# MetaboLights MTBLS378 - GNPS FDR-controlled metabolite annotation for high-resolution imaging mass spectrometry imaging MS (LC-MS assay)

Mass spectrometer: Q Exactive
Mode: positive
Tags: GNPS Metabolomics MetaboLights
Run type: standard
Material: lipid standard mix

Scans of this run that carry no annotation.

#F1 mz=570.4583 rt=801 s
184.0736:100 371.2275:20 133.0863:13 185.0775:6 89.0604:3 177.1135:3 293.1558:2 490.1055:2 555.0365:2 373.1332:2 283.1702:2 300.7761:2 509.9621:2 255.7605:1 129.1071:1

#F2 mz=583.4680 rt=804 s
184.0735:100 254.1389:21 185.0771:11 583.4655:5 177.9073:1 197.1657:1 461.8525:1

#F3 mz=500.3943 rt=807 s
184.0736:100 283.1917:39 171.0652:34 153.0551:25 183.8991:4 86.9324:4 54.9416:3 51.9437:3

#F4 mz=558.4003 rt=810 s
184.0736:100 197.0812:93 257.1019:54 239.0918:39 104.1076:24 369.2274:18 179.0704:17 225.0763:15 215.0919:10 256.1449:9 267.0878:7 460.3546:7 255.1427:4 86.0972:3 185.0758:3 71.0865:2 254.1388:2 250.2830:2 168.9305:2 238.1336:2 406.3075:2 110.0196:2

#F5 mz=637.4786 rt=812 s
184.0736:100 577.4579:50 465.3329:32 581.2436:31 353.2072:19 70.9376:9 185.0769:7 335.1978:5 637.4789:5 70.9332:4 336.2000:4 525.1807:4 269.1500:2 381.2790:2 553.4301:1 252.1227:1 415.1729:1 104.1078:1

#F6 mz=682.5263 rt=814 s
184.0737:100 577.4583:39 465.3334:11 613.4839:9 335.2575:7 185.0770:6 637.3051:6 229.1435:6 337.2745:5 109.1018:5 261.2220:4 277.2177:4 529.3868:4 72.0492:3 353.2083:3 104.1075:2 67.0552:2 629.4714:2 637.4758:2 149.1329:2 581.2438:1 489.3608:1

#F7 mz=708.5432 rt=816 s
184.0736:100 277.2166:22 185.0772:14 351.2532:14 611.4674:12 186.0780:6 335.2583:5 545.3834:5 505.3537:5 151.1121:2 674.4346:2 690.4187:2 261.2210:1 179.1431:1 259.2058:1 243.2106:1

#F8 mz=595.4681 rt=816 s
184.0736:100 266.1391:26 248.1288:26 378.2643:13 297.0976:12 595.4664:11 279.0856:10 185.0771:5 434.3796:4 266.1129:2 514.6204:2 442.5230:2 261.0775:2 356.3298:1 86.0971:1 423.6711:1 203.9709:1 443.0378:1 92.0679:1 163.8968:1 230.7691:1 136.8711:1

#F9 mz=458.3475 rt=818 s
139.0391:100 157.0498:53 184.0732:19 402.2280:17 269.1756:15 71.0864:14 127.0393:4 199.0607:4 57.0707:3 254.7902:3 303.9412:3 438.0187:3 451.4462:3 55.0751:2 93.9014:2

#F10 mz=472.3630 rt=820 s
171.0653:100 184.0736:69 153.0548:29 283.1920:16 213.0769:12 181.0497:7 472.3563:7 269.1380:4 393.4296:4 239.1401:3 367.2122:3 114.1552:3 150.0012:3

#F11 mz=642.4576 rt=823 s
281.1387:100 184.0736:86 299.1493:21 263.1276:10 393.2644:7 235.1329:7 341.1608:5 185.0777:4 71.0865:3 86.0971:2 323.1489:1

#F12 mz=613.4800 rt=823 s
184.0735:100 613.4853:26 438.2859:13 357.0692:7 568.4183:6 185.0777:6 494.3476:6 355.0710:4 277.2180:3 356.0713:2 86.0973:2 358.0691:2 346.0638:1 544.9133:1 373.0978:1 491.0874:1 223.0637:1 175.1493:1 280.7314:1 78.0396:1 189.0495:1 124.8405:1

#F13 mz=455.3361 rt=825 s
171.0654:100 153.0549:54 455.3336:32 181.0501:30 184.0726:22 283.1916:18 70.9968:16 70.9923:15 213.0764:13 71.0864:11 57.0708:4 125.0600:4 195.0649:3 220.0638:3 230.1456:2

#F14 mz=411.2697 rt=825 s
155.0105:100 394.2443:47 240.2403:25 156.0139:20 239.2373:9 95.0865:4 393.3815:4 184.0735:3 351.3315:3 289.3277:2

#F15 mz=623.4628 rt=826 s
184.0736:100 74.0973:33 465.3327:17 70.9871:15 623.4630:9 185.0767:7 335.1968:5 539.4043:5 104.1076:2 391.2588:1 609.1056:1 335.1584:1 102.9240:1 397.7357:1 57.0800:1 411.2185:1 86.0970:1

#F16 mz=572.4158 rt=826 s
184.0736:100 239.0552:47 271.1190:19 253.1078:16 313.1293:15 225.0765:14 257.0674:11 295.1190:11 266.1402:5 211.0979:4 365.2437:4 71.0864:3 104.1079:3 285.1335:3 133.8273:3

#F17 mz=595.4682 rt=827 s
184.0735:100 266.1388:38 297.0973:15 595.4697:12 279.0869:10 185.0776:4 248.1291:2 434.3782:2 357.0660:2 532.3649:2 353.1630:1 72.0815:1 125.0008:1 235.0986:1 243.1774:1 222.0899:1 284.9880:1 60.0819:1 86.0972:1

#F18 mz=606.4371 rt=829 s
184.0735:100 606.4359:26 434.2900:18 276.1597:9 185.0773:5 258.1494:4 322.1667:4 364.1764:4 336.1811:3 304.1549:3 494.3135:2 241.1557:1

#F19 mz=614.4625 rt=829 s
184.0735:100 253.0707:19 309.1356:10 327.1433:9 133.0866:7 415.2541:5 185.0774:3 89.0603:3 209.0817:2 104.1079:2 177.1141:2 330.9362:1 481.7301:1 181.0499:1 551.3812:1 396.3670:1 69.0457:1 409.3103:1 267.1237:1 82.1154:1 86.0972:1 224.0289:1

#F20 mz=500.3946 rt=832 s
171.0654:100 184.0736:36 153.0547:19 500.3943:14 283.1913:9 492.4065:3 458.3959:2 98.0621:2 99.1297:2 99.0438:2 236.1719:2 64.0514:2 54.9587:2

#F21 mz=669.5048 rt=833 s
184.0735:100 336.1444:30 392.2064:12 185.0772:6 290.1383:2 354.1550:2 466.2738:2 169.0502:1 104.1074:1

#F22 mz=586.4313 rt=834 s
253.0710:100 184.0736:70 309.1336:19 181.0496:12 209.0812:12 327.1432:12 271.0816:7 185.0776:3 235.0602:3 71.0865:3 163.0760:1 267.1226:1

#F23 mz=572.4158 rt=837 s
239.0552:100 184.0735:97 295.1182:36 313.1279:32 351.1807:23 257.0663:13 430.3663:8 253.1085:8 369.1937:6 225.0762:6 185.0793:6 71.0864:5 425.2561:4 89.0607:3 542.1261:3 135.8585:3 78.0816:3

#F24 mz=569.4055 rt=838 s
253.0710:100 184.0735:38 181.0496:24 209.0811:20 309.1336:8 235.0605:7 71.0865:6 163.0754:5 271.0818:5 191.0707:4 207.0664:3 57.0708:3 185.0774:2 327.1437:2 225.0766:1 181.0862:1

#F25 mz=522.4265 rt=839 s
59.0613:100 184.0735:96 140.0111:10 284.1060:7 359.0295:6 406.3699:6 184.8821:5 71.9105:5 147.9977:5 141.1119:5

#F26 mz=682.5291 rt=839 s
184.0736:100 577.4581:32 423.2857:20 637.4791:13 335.2587:11 465.3334:9 637.3101:8 353.2688:8 337.2730:8 279.2326:5 185.0766:5 613.4843:5 81.0708:4 547.4009:4 95.0863:4 261.2216:3 507.3459:3 259.2065:3 109.1018:3 135.1173:3 67.0550:3 581.2438:2

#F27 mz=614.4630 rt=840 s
184.0734:100 253.0715:18 71.0430:16 254.0759:9 309.1330:6 71.0387:5 185.0769:4 310.1383:3 133.0863:2 493.1852:2 327.1463:2 104.1078:2 260.8527:2 418.4681:2 444.0733:2

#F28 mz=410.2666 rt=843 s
155.0104:100 71.0139:42 393.2413:39 239.2369:29 71.0183:6 262.9363:4 311.0294:4 115.0525:4 59.0580:3 64.9711:3

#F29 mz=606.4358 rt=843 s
184.0737:100 322.1654:83 606.4376:40 434.2909:28 546.4144:13 241.1550:13 71.0570:9 276.1599:8 185.0775:4 413.2662:3 297.1825:3 304.1554:2 71.0864:2 388.2853:1 242.1588:1 104.1077:1

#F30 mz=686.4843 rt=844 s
325.1648:100 184.0736:41 251.0917:39 269.1021:27 307.1544:9 233.0805:5 437.2907:5 311.1125:2 185.0768:2 367.1754:2 381.2259:2 205.0864:1 279.1591:1

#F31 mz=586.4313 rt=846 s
253.0709:100 184.0736:34 309.1335:17 327.1438:14 181.0496:10 209.0810:10 271.0814:8 71.0864:4 211.0605:4 235.0603:4 397.2597:3 267.1226:2 57.0709:2 163.0754:2 185.0765:2 285.1335:2 225.0761:2

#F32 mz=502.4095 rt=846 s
184.0735:100 69.0456:27 225.1236:23 318.7972:6 181.8692:6

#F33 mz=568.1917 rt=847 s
184.0736:100 355.0701:76 371.1016:56 299.0619:56 237.0793:50 223.0637:28 415.0368:17 297.0829:15 503.1084:11 281.0526:11 359.0298:8 185.0780:4 373.0810:4 239.0958:4 99.0451:3 355.1111:3 355.0264:3 149.0455:2 299.0934:2 250.1017:2 299.0285:2 311.0987:2

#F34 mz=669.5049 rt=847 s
184.0736:100 336.1443:21 294.1334:16 251.0920:15 269.1033:8 325.1665:7 185.0772:6 392.2061:5 104.1079:2 250.1429:2 307.1540:2 500.0121:2 631.5675:2 407.7834:2 218.1751:1 69.0457:1 530.4716:1 376.2898:1

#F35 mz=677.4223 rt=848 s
184.0736:100 185.0772:17 186.0778:9 104.1076:1

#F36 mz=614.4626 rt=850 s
184.0736:100 253.0703:14 185.0771:8 254.0740:7 89.0607:3 310.1371:3 133.0865:3 209.0841:2 327.1472:2 321.2443:2 104.1076:2 58.0665:2 86.0973:1

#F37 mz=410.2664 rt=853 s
155.0107:100 393.2390:40 239.2382:24 51.9243:4

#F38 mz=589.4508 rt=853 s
184.0737:100 213.0761:47 269.1382:37 270.1426:26 214.0788:26 400.2802:16 399.2743:7 575.4515:4 185.0776:4 532.4794:4 423.3479:4 75.9644:2

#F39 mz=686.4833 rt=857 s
269.1023:100 325.1650:75 251.0917:52 184.0736:28 311.1129:10 307.1556:5 437.2914:5 367.1762:4 381.2307:4 233.0810:4 279.1591:1 423.2377:1 251.0652:1

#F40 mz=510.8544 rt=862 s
184.0736:100 239.1393:29 69.0456:13 241.1560:10 240.1438:9 153.0662:9 185.0771:8 213.0766:6 95.0608:2 225.1598:2 502.1662:1 104.1077:1 177.1125:1 86.0971:1 184.1665:1 183.8918:1

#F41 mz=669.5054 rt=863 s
294.1339:100 250.1440:84 184.0737:69 350.1969:44 312.1445:31 306.2066:30 70.9894:13 368.2065:12 269.1028:12 251.0922:6 406.2610:6 71.0865:5 480.3319:5 70.9854:3 276.1240:2 185.0777:2 325.1648:2 641.1985:1 354.1241:1 377.6714:1 126.8482:1 121.0350:1

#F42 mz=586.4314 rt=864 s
285.1335:100 184.0737:83 253.0708:60 229.0710:45 211.0603:45 309.1336:35 267.1232:27 70.9511:22 193.0502:20 397.2585:17 327.1438:12 383.2071:12 341.1969:7 249.1129:7 181.0500:5 263.1286:3 185.0780:3 209.0814:3 71.0862:2 281.1391:2 271.0812:2 379.2464:2

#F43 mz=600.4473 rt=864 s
225.0761:100 281.1388:75 184.0735:37 411.2751:24 71.0281:12 299.1493:7 253.1444:5 415.2553:4 337.2019:2 197.0829:1 133.0861:1 185.0769:1

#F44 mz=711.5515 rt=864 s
184.0736:100 308.1495:35 613.4846:20 185.0775:8 364.2125:7 711.5557:6 382.2230:5 277.2173:3 494.3445:2 104.1081:2 403.0292:2 290.1384:2 131.0283:1 64.9699:1

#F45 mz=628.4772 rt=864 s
184.0737:100 225.0763:14 281.1389:14 411.2753:8 133.0863:6 185.0781:6 89.0604:3 482.4828:2 535.4357:1 221.1391:1 177.1120:1 86.0971:1 101.9277:1

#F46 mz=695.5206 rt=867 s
320.1495:100 184.0736:54 376.2122:41 394.2228:27 506.3472:8 302.1393:7 338.1600:6 185.0772:3

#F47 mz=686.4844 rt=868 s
269.1023:100 251.0916:86 325.1649:82 184.0736:76 307.1544:17 233.0812:13 311.1129:12 437.2908:11 367.1761:7 381.2265:5 104.1078:4 363.2190:3 185.0769:3 297.0977:3 423.2363:2 205.0872:2 223.0975:1 497.3115:1 385.1825:1 311.1495:1

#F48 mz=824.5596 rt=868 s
184.0736:100 824.5632:30 228.0805:11 185.0770:6 86.0971:3 104.1075:2 227.0840:2 186.0781:1

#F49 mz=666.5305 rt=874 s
184.0737:100 337.2742:44 351.2528:23 613.4843:18 277.2174:12 227.1287:9 241.1440:6 259.1555:6 491.3736:3 308.1489:3 259.2059:3 521.3813:3 185.0778:3 109.1016:3 631.4864:3 507.3677:2 515.4113:2 263.2361:2 503.3769:2 605.5685:2 608.4305:2 445.2747:2

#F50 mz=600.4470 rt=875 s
225.0760:100 184.0736:16 281.1386:14 411.2744:7 299.1494:6 467.3382:4 337.2018:2 355.2113:2 243.0868:2 70.9465:2 133.0862:1 415.2526:1 207.0655:1 197.0809:1 71.0864:1

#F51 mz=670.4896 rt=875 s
184.0736:100 610.4691:77 456.2978:17 70.9565:12 382.2224:12 294.1326:11 312.1452:7 295.1383:7 70.9607:7 326.1615:6 185.0778:6 512.3643:5 498.3461:4 340.2112:3 104.1077:3 210.0764:3 284.1496:2 368.2065:2 228.0875:2 480.3320:2 294.2078:2 313.1498:2

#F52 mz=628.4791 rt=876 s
184.0737:100 225.0758:52 281.1391:29 299.1485:16 411.2759:15 415.2535:6 185.0774:4 89.0607:3 355.0703:3 625.9332:2 383.6841:2 340.9720:2 133.0860:2 297.7976:2 396.8266:2 83.0769:2 142.1299:2 151.0055:2 84.0917:1

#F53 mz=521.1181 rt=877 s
223.0639:100 299.0620:84 281.0511:12 415.0367:6 297.0825:6 503.1082:6 418.9967:6 184.0731:6 225.0433:6 167.0556:3 91.0580:2 359.0283:2 207.0332:2 149.0451:1

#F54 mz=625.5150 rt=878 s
184.0736:100 264.1238:27 338.1959:21 282.1338:13 185.0769:7 104.1078:7 625.5169:3 601.3834:2 460.3392:2 218.2141:2 151.1096:1 199.7645:1

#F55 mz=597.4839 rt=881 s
184.0737:100 265.1265:22 264.1240:13 283.1387:12 266.1291:12 339.2010:10 340.2021:8 284.1371:6 282.1366:5 286.0874:3 338.1924:3 508.9719:2 570.6812:2 510.6885:2 239.1387:2 444.9538:2 510.6125:2 130.1302:2 241.1574:2 202.8328:2 99.9006:2 199.9346:2

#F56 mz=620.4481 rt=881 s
184.0737:100 408.3840:83 390.3732:39 264.2691:32 70.9469:15 602.4342:12 70.9512:7 168.1392:3 185.0775:3 104.1077:3 321.1533:2 86.0972:2 240.2500:2 108.9974:1 178.0662:1 66.0988:1 130.8617:1

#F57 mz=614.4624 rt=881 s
184.0736:100 70.9744:24 89.0606:12 133.0865:11 415.2547:10 225.0771:4 185.0775:4 277.2183:4 177.1123:4 267.1242:3 109.1024:3 278.2208:2 211.0611:2 281.1398:2 522.8227:2 242.2010:2 316.6938:2 318.0745:2 194.0187:2 151.1384:2 250.1076:2 183.1629:2

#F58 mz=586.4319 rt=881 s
184.0736:100 211.0605:46 267.1230:13 285.1341:10 229.0722:9 193.0501:4 185.0776:4 341.1931:3 86.0970:3 54.0361:2

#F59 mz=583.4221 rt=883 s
225.0761:100 184.0737:24 281.1386:16 299.1495:15 268.1179:14 207.0657:11 337.2018:6 250.1086:5 185.0774:3 411.2753:3 324.1814:3 263.1287:3 179.0714:1 71.0865:1 267.0874:1

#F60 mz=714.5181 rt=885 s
184.0736:100 325.0921:16 307.0816:15 381.1546:12 85.0767:6 185.0778:4 263.0924:4 616.4957:1 335.1490:1 355.0716:1 279.0868:1 104.1073:1

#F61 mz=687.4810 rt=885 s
687.4818:100 184.0736:86 599.3920:50 104.1076:19 418.2688:15 71.0181:9 223.1304:8 502.3634:8 519.3683:7 351.2165:6 669.4748:6 501.3579:6 531.3680:5 185.0773:5 431.2785:4 71.0225:4 359.2555:3 86.0977:2 307.1533:2 407.2415:2 138.0286:2 105.1113:2

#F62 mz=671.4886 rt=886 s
184.0737:100 671.4860:79 611.4727:21 89.1079:19 72.0816:10 88.0766:6 185.0775:6 87.0924:2 104.1077:2 499.3424:2 319.9984:2 111.0070:1 188.0318:1 188.0501:1

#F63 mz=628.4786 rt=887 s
225.0760:100 299.1493:33 281.1388:30 184.0736:23 411.2746:21 628.4786:10 207.0655:7 337.2013:7 243.0863:6 467.3371:3 263.1281:3 355.2133:3 523.4053:2 133.0860:2 179.0712:2 267.0866:1 415.2561:1
